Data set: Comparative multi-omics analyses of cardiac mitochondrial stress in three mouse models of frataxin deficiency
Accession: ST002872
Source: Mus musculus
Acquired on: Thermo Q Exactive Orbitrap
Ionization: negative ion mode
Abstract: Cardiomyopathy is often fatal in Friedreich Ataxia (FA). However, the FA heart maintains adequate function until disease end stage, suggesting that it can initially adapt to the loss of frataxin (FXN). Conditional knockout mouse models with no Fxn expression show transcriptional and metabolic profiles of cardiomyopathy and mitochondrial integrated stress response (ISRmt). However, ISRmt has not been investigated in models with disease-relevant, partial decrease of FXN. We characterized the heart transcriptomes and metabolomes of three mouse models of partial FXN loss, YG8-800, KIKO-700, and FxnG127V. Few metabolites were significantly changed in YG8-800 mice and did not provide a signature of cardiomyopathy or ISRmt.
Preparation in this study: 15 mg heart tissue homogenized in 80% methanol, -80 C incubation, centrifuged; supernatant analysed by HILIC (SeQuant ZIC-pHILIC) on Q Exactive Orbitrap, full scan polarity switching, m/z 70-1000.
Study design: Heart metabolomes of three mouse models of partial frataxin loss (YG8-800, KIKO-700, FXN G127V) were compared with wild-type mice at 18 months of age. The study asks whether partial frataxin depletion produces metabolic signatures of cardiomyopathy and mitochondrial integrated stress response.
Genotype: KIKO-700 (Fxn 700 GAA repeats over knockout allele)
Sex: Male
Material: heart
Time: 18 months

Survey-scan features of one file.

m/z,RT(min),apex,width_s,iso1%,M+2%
141.039,0.64,1.2e4,29,-,-
114.936,0.67,1.0e5,25,-,-
175.040,0.67,1.6e4,41,-,-
431.047,0.67,1.3e4,44,-,-
123.003,0.67,1.3e4,24,-,-
109.001,0.69,4.9e4,25,-,-
121.041,0.69,3.3e4,11,-,-
128.030,0.69,2.9e4,21,-,-
199.061,0.69,1.3e4,33,-,-
183.066,0.69,1.3e4,61,-,-
112.057,0.69,1.2e4,20,-,-
117.015,0.69,1.2e4,12,-,-
140.018,0.69,1.2e4,17,-,-
277.144,0.71,1.4e4,16,-,-
135.031,0.73,4.9e4,212,-,-
205.062,0.73,1.4e4,29,-,-
116.043,0.73,1.4e4,36,-,-
189.041,0.73,1.3e4,15,-,-
88.012,0.75,1.2e4,12,-,-
213.067,0.78,1.7e4,53,-,-
169.014,0.78,1.5e4,40,-,-
145.025,0.78,1.4e4,19,-,-
154.037,0.78,1.4e4,55,-,-
162.077,0.78,1.3e4,9,-,-
112.023,0.80,2.6e4,21,-,-
199.134,0.80,1.2e4,19,-,-
119.025,0.82,1.5e4,15,-,-
118.030,0.84,1.4e4,48,-,-
113.027,0.84,1.2e4,7,-,-
91.029,0.84,1.2e4,27,-,-
177.048,0.87,1.6e4,17,-,-
219.175,0.87,1.2e4,12,-,-
151.022,0.89,1.5e4,37,-,-
172.958,0.89,1.4e4,12,-,-
181.014,0.89,1.2e4,21,-,-
149.988,0.91,1.0e5,40,-,-
128.031,0.91,2.9e4,25,-,-
218.046,0.91,1.2e4,13,-,-
121.041,0.93,3.7e4,12,-,-
225.040,0.93,1.4e4,73,-,-
143.021,0.93,1.3e4,20,-,-
154.993,0.93,1.3e4,9,-,-
150.007,0.93,1.3e4,28,-,-
137.010,0.93,1.2e4,33,-,-
138.031,0.95,5.1e4,258,-,-
160.999,0.95,1.3e4,9,-,-
149.947,0.98,3.2e4,24,-,-
112.048,0.98,2.7e4,51,-,-
123.003,0.98,1.4e4,32,-,-
121.041,1.00,3.4e4,21,-,-
151.008,1.00,1.7e4,28,-,-
119.025,1.00,1.6e4,13,-,-
289.902,1.00,1.5e4,21,-,-
135.003,1.00,1.3e4,23,-,-
231.051,1.00,1.2e4,8,-,-
149.989,1.02,8.5e4,7,-,-
110.001,1.02,4.3e4,49,-,-
151.009,1.02,1.8e4,13,-,-
199.072,1.02,1.6e4,67,-,-
177.048,1.02,1.5e4,8,-,-
177.055,1.02,1.3e4,21,-,-
106.041,1.02,1.3e4,44,-,-
169.014,1.04,1.3e4,21,-,-
210.041,1.04,1.3e4,12,-,-
125.047,1.04,1.2e4,41,-,-
119.039,1.04,1.2e4,20,-,-
109.001,1.07,3.8e4,21,-,-
149.977,1.07,1.9e4,80,-,-
132.057,1.07,1.4e4,11,-,-
201.040,1.07,1.4e4,11,-,-
417.322,1.09,1.5e4,13,-,-
269.248,1.09,1.2e4,29,-,-
128.074,1.09,1.2e4,16,-,-
177.048,1.11,1.6e4,5,-,-
174.019,1.11,1.2e4,8,-,-
119.024,1.13,1.4e4,19,-,-
112.023,1.15,2.8e4,35,-,-
154.034,1.15,1.5e4,53,-,-
189.040,1.15,1.2e4,29,-,-
248.973,1.18,1.2e4,27,-,-
177.048,1.20,1.8e4,8,-,-
179.903,1.20,1.5e4,93,-,-
199.134,1.20,1.2e4,27,-,-
431.048,1.24,1.3e4,13,-,-
209.045,1.27,1.3e4,7,-,-
177.048,1.29,1.6e4,9,-,-
145.025,1.29,1.2e4,31,-,-
149.989,1.31,9.4e4,16,-,-
112.047,1.31,2.9e4,29,-,-
128.030,1.31,2.8e4,29,-,-
119.025,1.31,1.6e4,32,-,-
198.892,1.31,1.3e4,12,-,-
119.039,1.31,1.2e4,27,-,-
205.072,1.31,1.2e4,16,-,-
109.000,1.33,5.4e4,63,-,-
163.025,1.33,1.8e4,51,-,-
239.067,1.33,1.4e4,41,-,-
128.018,1.33,1.3e4,37,-,-
131.967,1.33,1.2e4,15,-,-
119.030,1.33,1.2e4,60,-,-
201.113,1.36,1.5e4,57,-,-
152.884,1.36,1.4e4,35,-,-
195.077,1.36,1.2e4,17,-,-
149.988,1.38,8.2e4,25,-,-
151.008,1.38,1.7e4,27,-,-
173.035,1.38,1.4e4,16,-,-
170.011,1.38,1.4e4,69,-,-
172.958,1.38,1.2e4,11,-,-
193.014,1.40,1.6e4,16,-,-
113.989,1.40,1.5e4,24,-,-
163.025,1.40,1.5e4,12,-,-
303.037,1.40,1.3e4,29,-,-
209.045,1.40,1.3e4,19,-,-
162.982,1.42,1.4e4,35,-,-
177.047,1.42,1.3e4,20,-,-
173.057,1.42,1.3e4,62,-,-
160.025,1.44,1.3e4,17,-,-
191.021,1.44,1.3e4,36,-,-
154.993,1.47,1.4e4,32,-,-
249.062,1.47,1.3e4,40,-,-
166.993,1.49,1.3e4,67,-,-
144.041,1.49,1.2e4,15,-,-
100.012,1.51,1.4e4,64,-,-
140.018,1.51,1.3e4,47,-,-
269.249,1.51,1.2e4,21,-,-
149.989,1.53,8.5e4,12,-,-
149.946,1.53,3.0e4,15,-,-
108.974,1.53,2.0e4,228,-,-
107.956,1.53,1.3e4,28,-,-
194.988,1.55,1.4e4,55,-,-
187.015,1.58,1.3e4,21,-,-
116.043,1.60,1.4e4,32,-,-
94.925,1.62,3.2e4,93,-,-
138.039,1.62,1.5e4,24,-,-
82.030,1.62,1.3e4,21,-,-
193.014,1.62,1.2e4,9,-,-
121.041,1.64,3.7e4,29,-,-
127.034,1.64,1.7e4,101,-,-
150.887,1.64,1.5e4,37,-,-
109.001,1.67,4.4e4,29,-,-
232.046,1.69,1.7e4,100,-,-
204.970,1.69,1.5e4,15,-,-
222.937,1.69,1.4e4,65,-,-
189.040,1.69,1.4e4,17,-,-
74.962,1.71,1.8e4,84,-,-
208.054,1.71,1.2e4,25,-,-
132.982,1.73,1.2e4,16,-,-
151.008,1.76,1.6e4,18,-,-
865.501,1.78,4.4e4,8,59,-
999.250,1.78,3.1e4,5,-,-
154.037,1.78,1.4e4,28,-,-
223.020,1.78,1.3e4,23,-,-
871.224,1.80,5.8e4,8,30,-
807.212,1.80,5.5e4,7,-,-
935.237,1.80,5.5e4,8,-,-
743.200,1.80,5.1e4,8,-,-
817.502,1.80,3.2e4,8,-,-
679.188,1.80,3.0e4,6,-,-
194.906,1.80,1.9e4,23,-,-
132.900,1.80,1.6e4,16,-,-
149.988,1.82,8.2e4,40,-,-
545.047,1.82,3.4e4,9,-,-
169.834,1.82,2.8e4,18,-,-
747.517,1.82,2.6e4,8,-,-
137.967,1.82,2.4e4,19,-,-
112.023,1.82,2.4e4,13,-,-
695.311,1.82,1.9e4,10,-,-
123.003,1.82,1.5e4,20,-,-
137.010,1.82,1.3e4,41,-,-
525.111,1.84,3.1e4,14,-,-
888.574,1.84,2.2e4,8,-,-
445.353,1.84,1.7e4,8,-,-
403.306,1.86,1.1e5,10,-,-
313.078,1.86,7.6e4,16,-,-
410.221,1.86,5.9e4,11,-,-
481.034,1.86,5.7e4,13,-,-
864.575,1.86,4.9e4,9,48,-
437.240,1.86,3.6e4,10,-,-
321.211,1.86,3.4e4,9,-,-
167.837,1.86,3.1e4,37,-,-
325.184,1.86,2.8e4,14,-,-
412.219,1.86,2.0e4,6,-,-
104.333,1.86,1.7e4,7,-,-
191.010,1.86,1.4e4,49,-,-
119.030,1.86,1.2e4,21,-,-
599.401,1.88,7.2e4,11,36,-
329.047,1.88,5.9e4,12,-,-
412.966,1.88,5.4e4,10,-,-
885.548,1.88,2.9e4,7,52,-
465.040,1.88,2.5e4,9,-,-
368.976,1.88,2.2e4,10,-,-
657.443,1.88,2.2e4,9,-,-
400.307,1.88,1.8e4,7,-,-
199.061,1.88,1.2e4,10,-,-
293.180,1.90,8.9e4,11,-,-
323.106,1.90,8.9e4,14,-,-
401.028,1.90,4.4e4,10,-,-
389.068,1.90,2.7e4,12,-,-
279.164,1.90,2.7e4,9,-,-
351.129,1.90,2.0e4,12,-,-
